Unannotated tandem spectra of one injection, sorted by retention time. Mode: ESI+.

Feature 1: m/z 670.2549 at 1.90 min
               mz RelativeIntensity
-----------------------------------
          670.252                70
          667.335                 7
          654.249                12
          653.250                26
          652.246               100
          635.242                12
          634.240                39
          616.207                10
          604.230                 8
          362.158                 8
          227.096                52
          213.106                25
          192.052                 8
          187.087                 9
          138.051                 9
          129.086                 9
          110.058                58
           86.082                12

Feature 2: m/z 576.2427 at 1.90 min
               mz RelativeIntensity
-----------------------------------
          576.243                54
          470.208                13
          429.183                29
          428.182                78
          350.181                15
          331.137                76
          263.116                22
          246.111                14
          245.109                74
          226.101                30
          217.116                66
          217.065                15
          216.108                13
          216.080                23
          213.101                22
          189.097                12
          187.092                28
          120.067               100

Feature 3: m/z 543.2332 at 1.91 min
               mz RelativeIntensity
-----------------------------------
          543.238                 4
          375.149                 2
          374.147                13
          373.141               100
          356.116                 5
          276.099                 5
          259.070                10
          258.086                12
          241.060                 6
          226.099                16
          213.067                 2
          198.105                 5
          148.044                 4
          143.100                 4
          130.032                 3
          115.071                 8
           86.081                 3
           84.030                 3

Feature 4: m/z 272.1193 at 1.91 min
               mz RelativeIntensity
-----------------------------------
          269.145                13
          259.049                23
          251.122                13
          241.059                52
          235.136                13
          227.103                25
          226.100                49
          213.071                13
          211.124                18
          198.103                22
          148.044                27
          143.101                35
          130.033                42
          115.075                45
          102.039                27
           86.083                55
           84.065                15
           84.031               100

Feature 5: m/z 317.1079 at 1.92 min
               mz RelativeIntensity
-----------------------------------
          315.121                12
          283.125                14
          198.108                17
          197.110                30
          187.090                14
          186.071                12
          159.096                85
          149.047                15
          148.044               100
          142.071                59
          130.035                58
          129.087                19
          129.051                17
          120.062                12
          102.038                34
           87.088                14
           86.081                18
           84.028                60

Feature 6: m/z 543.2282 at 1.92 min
               mz RelativeIntensity
-----------------------------------
          543.223                 3
          396.185                 2
          375.143                 2
          374.141                16
          373.137               100
          356.113                 4
          276.093                 5
          259.068                 3
          258.084                 6
          244.104                 4
          241.058                 2
          226.096                15
          198.104                 2
          143.100                 3
          115.072                 3
           86.081                 2

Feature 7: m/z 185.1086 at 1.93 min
               mz RelativeIntensity
-----------------------------------
          185.110               100
          161.030                 2
          160.954                 3
          159.951                 1
          158.120                 4
          157.117                28
          141.094                 4
          140.090                10
          118.044                 1
          114.073                 4
          113.095                 1
          113.018                 1
          112.094                 6
           97.050                 1
           87.083                 5
           86.081                45
           84.945                 1
           84.025                 1

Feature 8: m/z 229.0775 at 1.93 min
               mz RelativeIntensity
-----------------------------------
          229.078                44
          212.020                 5
          210.135                 4
          204.989                 4
          202.978                 3
          187.066                 3
          184.025                 3
          182.082                14
          181.078               100
          154.087                 4
          153.081                12
          132.082                 3
          130.094                 3
          129.084                16
          126.054                 5
          125.054                23
          111.075                 4
           84.065                 6

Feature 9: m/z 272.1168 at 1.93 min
               mz RelativeIntensity
-----------------------------------
          268.140                22
          259.044                27
          250.043                20
          242.056                21
          235.045                17
          226.097                38
          211.128                13
          203.040                12
          198.112                15
          167.058                12
          146.004                12
          143.102                53
          130.032                83
          115.069                53
          102.094                15
          102.039                30
           86.082                49
           84.028               100

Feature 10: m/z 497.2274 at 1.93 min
               mz RelativeIntensity
-----------------------------------
          497.226                10
          268.137                 3
          244.107                 5
          241.150                 2
          240.147                 7
          231.093                10
          230.091               100
          213.065                 2
          155.063                11
          147.059                 2
          127.070                 8

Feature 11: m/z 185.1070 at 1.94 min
               mz RelativeIntensity
-----------------------------------
          185.107               100
          157.114                13
          140.089                11
          128.038                 2
          114.076                 5
          112.095                13
          110.053                 1
           87.084                 3
           86.080                50

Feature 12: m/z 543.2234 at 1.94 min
               mz RelativeIntensity
-----------------------------------
          543.223                 6
          374.136                17
          373.133               100
          356.112                 6
          276.089                 3
          259.064                 5
          258.080                12
          244.103                13
          241.054                 5
          226.094                16
          198.102                 4
          148.043                 4
          147.055                 3
          143.098                 4
          130.032                 4
          115.069                 6
           86.080                 5
           84.029                 6

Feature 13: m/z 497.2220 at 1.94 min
               mz RelativeIntensity
-----------------------------------
          497.221                11
          268.134                 4
          240.146                 3
          231.091                 8
          230.088               100
          213.063                 3
          155.062                17
          133.043                 2
          128.071                 2
          127.069                17

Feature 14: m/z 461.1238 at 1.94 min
               mz RelativeIntensity
-----------------------------------
          372.084                28
          344.092                14
          244.056                10
          243.054                60
          219.075                19
          215.063                39
          202.065                16
          201.065               100
          195.050                 8
          167.062                98
          147.056                20
          130.033                13
          120.061                15
          102.038                61
           90.040                16
           86.082                13
           84.064                 8
           84.028                40

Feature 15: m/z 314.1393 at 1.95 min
               mz RelativeIntensity
-----------------------------------
          290.061                10
          225.100                20
          197.106               100
          169.116                 9
          159.073                 9
          150.008                10
          148.040                27
          142.067                19
          130.047                14
          129.084                 8
          129.048                25
          120.062                14
          110.051                10
          102.041                 8
           90.038                23
           86.080                95
           84.027                49
           83.045                11

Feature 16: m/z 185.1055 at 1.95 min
               mz RelativeIntensity
-----------------------------------
          185.105               100
          178.980                 1
          158.117                 2
          157.112                13
          140.088                11
          129.083                 1
          128.037                 1
          115.077                 1
          114.070                 5
          112.094                 9
           97.049                 1
           87.083                 1
           86.080                31

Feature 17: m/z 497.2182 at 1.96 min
               mz RelativeIntensity
-----------------------------------
          497.219                12
          268.135                 6
          263.107                 2
          240.144                 5
          231.089                 7
          230.087               100
          213.060                 4
          155.061                17
          133.042                 3
          127.068                14
           86.080                 3

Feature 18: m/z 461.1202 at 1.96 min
               mz RelativeIntensity
-----------------------------------
          395.107                 9
          372.080                26
          246.087                20
          245.082                11
          243.051                44
          229.092                 9
          219.072                37
          215.060                46
          209.115                 9
          201.063               100
          168.063                14
          167.060                99
          155.062                12
          147.056                14
          104.035                 9
          102.037                84
           86.078                21
           84.027                40

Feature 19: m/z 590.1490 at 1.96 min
               mz RelativeIntensity
-----------------------------------
          443.110                49
          415.119                16
          372.080               100
          348.102                19
          263.112                38
          243.051                45
          219.073                87
          215.060                22
          213.137                26
          201.063                24
          187.085                19
          167.059                63
          148.039                19
          120.061                27
          116.054                38
          102.038                79
           86.080                20
           84.027                21

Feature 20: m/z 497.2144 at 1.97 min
               mz RelativeIntensity
-----------------------------------
          497.215                13
          343.160                 2
          268.133                 5
          263.107                 3
          240.141                 4
          231.087                10
          230.085               100
          213.060                 3
          155.059                13
          127.066                11

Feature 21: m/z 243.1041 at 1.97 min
               mz RelativeIntensity
-----------------------------------
          243.104                 9
          225.096                46
          217.110                 7
          202.123                 4
          198.108                 4
          197.102                69
          185.101                 3
          178.089                 4
          158.078                 3
          154.050                 7
          141.079                 5
          141.045                23
          138.043                 3
          130.030                12
          129.045                 6
           87.080                 7
           86.078               100
           84.027                25

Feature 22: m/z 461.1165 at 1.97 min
               mz RelativeIntensity
-----------------------------------
          372.078                28
          246.087                16
          245.083                20
          243.051                40
          219.070                31
          215.055                29
          201.062                88
          187.082                 9
          167.057               100
          155.060                11
          147.055                17
          130.030                13
          110.053                 9
          104.035                11
          102.037                86
           90.037                10
           86.079                20
           84.027                15

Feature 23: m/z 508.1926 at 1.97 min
               mz RelativeIntensity
-----------------------------------
          508.193               100
          490.180                 3
          437.163                 3
          420.154                 3
          419.157                11
          392.165                 3
          391.165                 6
          314.136                 5
          279.103                 3
          264.112                 3
          263.107                 8
          227.085                14
          129.080                 3
          120.062                 4
          116.050                 3
          110.052                35
           93.026                 3
           86.079                 9

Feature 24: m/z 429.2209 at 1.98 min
               mz RelativeIntensity
-----------------------------------
          382.206                 2
          316.151                 3
          251.072                 2
          244.101                 3
          227.146                12
          217.090                 7
          204.079                 7
          203.077               100
          201.163                 2
          200.152                 2
          199.152                10
          185.102                 2
          102.039                 2
           87.084                 2
           86.080                26
           84.063                 2

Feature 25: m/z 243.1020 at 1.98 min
               mz RelativeIntensity
-----------------------------------
          243.104                 5
          226.096                 5
          225.094                48
          198.107                 8
          197.101                57
          154.049                 2
          152.081                 5
          147.054                 2
          141.079                 2
          141.043                 4
          140.979                 2
          129.083                 2
          129.044                 3
           87.083                 4
           86.078               100
           85.030                 2
           84.027                20

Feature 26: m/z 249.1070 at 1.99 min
               mz RelativeIntensity
-----------------------------------
          240.140                58
          230.084                35
          226.029                16
          213.057               100
          209.034                18
          183.128                34
          175.094                19
          174.054                14
          172.093                18
          169.092                29
          163.035                16
          155.057                91
          150.045                15
          130.027                29
          129.082                22
          128.070                30
          127.065                65
           84.027                13

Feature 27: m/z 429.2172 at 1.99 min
               mz RelativeIntensity
-----------------------------------
          307.074                 3
          243.105                 6
          242.123                 4
          227.144                10
          225.095                 3
          217.088                 8
          204.078                11
          203.075               100
          199.155                15
          183.122                 3
          173.065                 3
          155.060                 3
          136.060                 3
          129.078                 4
          127.067                 4
          110.050                 3
          102.035                 6
           86.079                26

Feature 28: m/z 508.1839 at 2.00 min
               mz RelativeIntensity
-----------------------------------
          508.184               100
          490.176                 3
          437.155                 2
          420.151                 2
          419.148                10
          392.160                 1
          391.156                 7
          263.104                 1
          228.085                 1
          227.081                14
          209.074                 2
          181.081                 1
          120.060                 1
          111.053                 2
          110.051                28
           93.026                 1
           86.077                 5
           83.041                 2

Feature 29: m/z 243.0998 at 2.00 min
               mz RelativeIntensity
-----------------------------------
          243.098                 4
          226.098                 7
          226.073                 3
          225.092                47
          217.094                 2
          198.102                 7
          197.099                58
          169.106                 4
          157.989                 2
          149.059                 2
          130.030                 6
          120.061                 3
           87.081                 5
           86.077               100
           84.026                48

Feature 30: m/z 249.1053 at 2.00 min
               mz RelativeIntensity
-----------------------------------
          241.134                10
          240.132                10
          235.024                 7
          214.059                 9
          213.058                21
          202.015                10
          184.995                 7
          156.064                10
          155.057               100
          138.057                14
          136.017                 8
          127.063                58
          121.061                 9
          116.067                10
           98.987                12
           87.035                23
           86.078                36
           85.008                 8

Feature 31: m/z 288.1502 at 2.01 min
               mz RelativeIntensity
-----------------------------------
          288.150                 5
          245.094                 8
          217.098                 7
          175.078                 5
          172.089                 5
          171.085                12
          158.075                 7
          157.070                27
          144.096                 6
          143.093                46
          136.054                 4
          132.078                16
          129.079               100
          120.059                22
          116.049                19
           87.080                 5
           86.077                59
           84.025                 6

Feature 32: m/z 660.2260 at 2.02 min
               mz RelativeIntensity
-----------------------------------
          660.228               100
          657.235                23
          525.208                 5
          513.196                 6
          490.144                 5
          419.147                 5
          391.091                 8
          374.068                 6
          306.076                 5
          278.085                 9
          276.080                 8
          244.093                 7
          244.056                10
          171.086                 6
          157.072                 9
          133.036                10
          129.080                 7
           86.077                 6

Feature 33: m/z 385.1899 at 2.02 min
               mz RelativeIntensity
-----------------------------------
          385.190                71
          310.165                11
          288.148                 8
          287.138                12
          286.135               100
          284.085                 6
          211.111                10
          197.097                51
          189.092                11
          186.094                17
          183.119                19
          170.111                 6
          169.106                23
          169.070                 9
          156.052                11
          141.077                 9
          110.050                 6
           86.077                18

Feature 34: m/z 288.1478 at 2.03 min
               mz RelativeIntensity
-----------------------------------
          288.147                 6
          245.091                 4
          217.095                 3
          175.078                19
          172.085                 3
          171.083                18
          157.070                17
          143.091                12
          132.076                 5
          130.079                 3
          129.078                49
          128.086                 5
          120.058                11
          118.063                10
          116.048                13
          106.030                 4
           86.076               100
           84.024                 5

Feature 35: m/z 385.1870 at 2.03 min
               mz RelativeIntensity
-----------------------------------
          385.187                80
          310.163                10
          287.134                16
          286.132               100
          215.105                 3
          211.110                24
          198.099                 4
          197.096                35
          189.092                15
          186.094                11
          183.119                28
          169.104                18
          156.047                 6
          129.078                 4
          127.063                 4
          110.047                 6
           98.039                 7
           86.076                17

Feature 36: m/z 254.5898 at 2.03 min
               mz RelativeIntensity
-----------------------------------
          227.077                44
          219.063                13
          217.073                 8
          209.070                24
          199.083                11
          199.052                 8
          195.092                10
          195.078                 9
          156.050                14
          149.072                 9
          143.090                13
          138.045                 9
          110.049               100
           88.019                10
           86.076                16
           84.061                25
           84.024                94
           82.997                 8

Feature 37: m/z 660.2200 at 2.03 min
               mz RelativeIntensity
-----------------------------------
          660.218               100
          658.233                11
          657.229                32
          513.191                10
          419.138                11
          391.088                12
          306.073                17
          288.148                 9
          278.082                12
          276.077                 9
          249.059                11
          244.091                12
          244.053                11
          157.070                11
          147.050                13
          133.036                13
          129.080                 8
           86.075                11

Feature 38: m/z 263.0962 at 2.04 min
               mz RelativeIntensity
-----------------------------------
          263.096                44
          121.060                 7
          120.056               100
          117.049                 4
          116.046                97
          103.031                 4

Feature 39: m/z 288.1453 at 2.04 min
               mz RelativeIntensity
-----------------------------------
          288.146                 6
          175.078                17
          172.086                 2
          171.082                17
          157.067                 3
          143.089                 4
          129.076                11
          120.057                 5
          118.061                 8
          116.046                 3
           87.078                 6
           86.075               100
           84.023                 3

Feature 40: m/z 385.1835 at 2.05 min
               mz RelativeIntensity
-----------------------------------
          385.183                62
          310.163                15
          287.133                15
          286.129               100
          215.104                 4
          211.107                11
          198.097                 6
          197.093                34
          189.090                12
          186.092                 6
          183.117                19
          170.105                 4
          169.104                19
          169.068                 4
          126.031                 3
          110.048                 6
           86.075                11
           84.061                 3

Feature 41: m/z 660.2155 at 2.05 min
               mz RelativeIntensity
-----------------------------------
          660.215               100
          657.222                28
          513.187                 8
          419.135                15
          391.083                14
          306.071                32
          288.147                19
          278.079                21
          249.057                15
          244.089                17
          244.053                16
          221.065                10
          171.081                 9
          147.050                10
          133.034                20
          130.025                 8
          129.077                 7
           86.076                12

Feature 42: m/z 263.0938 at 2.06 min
               mz RelativeIntensity
-----------------------------------
          263.093                41
          121.059                 9
          120.055               100
          117.049                 5
          116.045                96
          103.030                 4

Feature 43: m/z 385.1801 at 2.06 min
               mz RelativeIntensity
-----------------------------------
          385.179                72
          310.160                 6
          287.131                13
          286.128               100
          215.102                 4
          211.107                18
          198.092                 2
          197.093                40
          189.090                11
          186.091                 2
          183.114                18
          169.101                19
          118.060                 3
           86.073                10

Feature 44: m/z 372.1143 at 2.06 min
               mz RelativeIntensity
-----------------------------------
          372.113                 3
          261.095                 4
          244.087                 3
          225.082                10
          199.094                 3
          198.100                 6
          197.093                72
          188.055                 3
          149.030                 3
          148.032               100
          144.055                 3
          141.033                 3
          130.023                17
          110.047                 5
          103.036                 3
          102.031                27
           86.074                60
           84.023                29

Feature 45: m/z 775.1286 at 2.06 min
               mz RelativeIntensity
-----------------------------------
          775.128               100
          678.170                10
          677.169                33
          658.067                19
          431.088                 9
          417.127                 7
          330.059                 8
          282.060                17
          264.051                13
          261.045                 7
          256.046                 6
          254.071                22
          233.054                13
          229.077                 7
          183.081                 6
          171.043                 9
          104.029                 9
          102.031                 7

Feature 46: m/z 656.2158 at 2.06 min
               mz RelativeIntensity
-----------------------------------
          656.216               100
          524.187                13
          513.185                11
          472.156                 9
          411.121                11
          391.080                 8
          306.068                12
          288.144                33
          244.088                 9
          244.047                10
          241.041                10
          227.064                10
          171.081                 9
          157.066                26
          133.033                21
          129.077                10
          116.044                12
           86.076                14

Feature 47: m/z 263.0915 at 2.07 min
               mz RelativeIntensity
-----------------------------------
          263.092                51
          121.058                 9
          120.054               100
          117.047                 6
          116.044                97
          103.030                 4

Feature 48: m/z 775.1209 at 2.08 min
               mz RelativeIntensity
-----------------------------------
          775.122               100
          678.160                13
          677.162                45
          658.063                25
          560.103                 9
          431.079                11
          330.052                12
          282.058                24
          264.049                16
          261.043                14
          254.067                23
          233.051                12
          229.076                15
          181.025                13
          171.042                16
          153.035                12
          143.051                 9
          104.028                15

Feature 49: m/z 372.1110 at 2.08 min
               mz RelativeIntensity
-----------------------------------
          225.080                13
          198.100                 6
          197.090                96
          171.046                 5
          161.037                 5
          149.032                 6
          148.030               100
          147.047                 6
          136.044                 9
          130.022                37
          129.074                 9
          129.040                 5
          113.044                 5
          110.044                13
          102.030                50
           86.073                62
           84.057                 9
           84.022                23

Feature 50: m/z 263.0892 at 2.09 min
               mz RelativeIntensity
-----------------------------------
          263.089                43
          121.056                 8
          120.053               100
          117.046                 6
          116.043                95
          103.029                 3

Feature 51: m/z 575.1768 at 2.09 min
               mz RelativeIntensity
-----------------------------------
          575.176               100
          429.140                11
          428.136                35
          331.101                44
          314.113                26
          245.082                37
          234.062                 7
          229.110                 7
          226.075                15
          217.090                26
          217.041                 8
          216.080                15
          216.060                 8
          213.082                44
          155.058                 7
          120.053                36
          116.043                 7
          110.045                 9

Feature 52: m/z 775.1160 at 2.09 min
               mz RelativeIntensity
-----------------------------------
          775.114               100
          678.155                13
          677.157                31
          659.152                10
          658.058                21
          431.080                12
          417.121                10
          282.056                15
          272.074                 8
          264.050                15
          261.040                12
          256.043                 8
          254.064                22
          233.050                14
          188.037                13
          181.026                 7
          171.041                10
          104.027                11

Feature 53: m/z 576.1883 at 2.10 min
               mz RelativeIntensity
-----------------------------------
          576.182                76
          428.130                52
          376.117                20
          350.070                20
          331.097                40
          315.110                19
          314.110               100
          266.072                34
          245.079                46
          235.070                25
          229.109                29
          226.073                21
          217.077                43
          213.080                40
          155.059                22
          120.052                47
          120.019                16
          110.044                36

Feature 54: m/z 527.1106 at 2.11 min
               mz RelativeIntensity
-----------------------------------
          527.108                38
          430.153                17
          429.152                67
          333.083                18
          330.100                23
          312.094                24
          299.043                33
          266.097                28
          263.087                19
          229.071                40
          203.062                40
          201.082               100
          183.074                23
          155.084                18
          129.073                23
           86.073                33
           84.058                21
           84.021                33

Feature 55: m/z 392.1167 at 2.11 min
               mz RelativeIntensity
-----------------------------------
          380.453                11
          246.069                13
          245.065               100
          244.080                18
          227.059                 6
          226.073                 7
          218.087                 6
          217.079                34
          199.065                 8
          195.072                 6
          173.055                18
          133.030                 9
          130.020                 7
          129.072                25
          120.052                35
          102.030                 7
           86.072                27
           84.057                49

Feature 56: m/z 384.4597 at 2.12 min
               mz RelativeIntensity
-----------------------------------
          363.104                80
          315.087                30
          296.099                19
          286.119                30
          266.071                31
          259.082                17
          249.045                13
          235.069                14
          229.107                45
          217.073                29
          207.080                13
          183.109                15
          155.055                42
          127.055                18
          110.043               100
          101.044                26
           86.072                19
           84.020                29

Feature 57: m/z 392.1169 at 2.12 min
               mz RelativeIntensity
-----------------------------------
          380.447                 6
          246.065                10
          245.063               100
          244.080                 9
          218.079                 6
          217.077                21
          215.094                 6
          199.064                 6
          173.055                13
          148.025                 4
          147.079                 4
          129.071                11
          120.051                29
          110.044                 5
          102.028                 8
           86.072                26
           84.056                31
           84.019                 6

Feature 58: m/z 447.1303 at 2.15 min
               mz RelativeIntensity
-----------------------------------
          447.130               100
          396.126                 7
          378.452                 9
          378.118                12
          366.122                14
          342.110                48
          317.119                11
          316.118                71
          247.059                16
          230.085                12
          229.049                41
          219.083                20
          211.095                15
          201.060                17
          183.106                37
          181.054                14
          104.024                33
           86.070                49

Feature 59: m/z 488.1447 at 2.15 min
               mz RelativeIntensity
-----------------------------------
          488.146               100
          406.140                10
          357.134                10
          342.109                20
          341.108                71
          291.108                 8
          263.080                39
          246.079                12
          245.074                76
          244.075                81
          217.084                40
          216.073                18
          215.089                13
          147.040                27
          130.017                11
          120.049                81
          116.040                17
           86.071                 9

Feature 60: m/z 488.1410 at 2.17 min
               mz RelativeIntensity
-----------------------------------
          488.143               100
          406.142                16
          357.134                11
          342.107                23
          341.103                53
          316.114                17
          263.079                51
          246.076                11
          245.071                66
          244.072                68
          217.082                44
          216.071                15
          147.038                25
          130.015                16
          120.048                78
          116.038                31
          104.023                12
           86.069                16

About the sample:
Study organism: Homo sapiens
MS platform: maXis
Sample: material: culture supernatant; strain: Lactobacillus crispatus 125-2-CHN; extract: SPE, 100% methanol elution; medium: tryptic soy broth; method: C18 reverse phase, positive ESI, maXis Impact HD; setting: aerobic
Study: HMP cultures full set
Accession: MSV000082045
